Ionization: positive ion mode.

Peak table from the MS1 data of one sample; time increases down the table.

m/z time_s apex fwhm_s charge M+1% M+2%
117.939 3 2.5e1 2 - - -
158.005 3 2.5e1 5 - - -
139.034 4 6.1e0 5 - - -
111.022 5 1.3e1 6 - - -
106.999 7 5.7e0 6 - - -
142.960 8 1.3e1 4 - - -
100.932 8 6.1e0 3 - - -
131.969 8 5.1e0 3 - - -
140.956 9 8.1e0 3 - - -
195.917 10 6.0e0 5 - - -
182.964 10 1.4e1 2 - - -
143.956 12 2.5e1 3 - - -
158.001 12 1.7e1 5 - - -
101.972 12 5.1e0 3 - - -
140.996 13 5.1e0 7 - - -
107.953 13 8.5e0 3 - - -
275.893 13 6.1e0 4 - - -
129.046 15 6.3e0 5 - - -
117.937 16 2.9e1 16 - - -
182.981 16 9.1e0 5 - - -
126.961 16 8.1e0 5 - - -
118.947 17 1.8e1 4 - - -
130.006 19 9.1e0 5 - - -
186.957 20 3.3e1 21 - - -
139.969 20 1.5e1 4 - - -
159.970 20 1.4e1 4 - - -
135.949 20 2.1e1 23 - - -
118.942 21 1.4e1 4 - - -
143.960 21 2.9e1 11 - - -
145.930 21 2.9e1 19 - - -
154.963 21 6.7e0 4 - - -
208.943 21 6.1e0 3 - - -
258.890 24 1.7e1 10 - - -
137.985 24 5.1e0 4 - - -
158.008 24 1.7e1 4 - - -
137.961 24 6.1e0 5 - - -
118.942 25 1.2e1 4 - - -
159.964 25 1.1e1 11 - - -
111.974 26 9.1e0 4 - - -
131.966 26 6.1e0 3 - - -
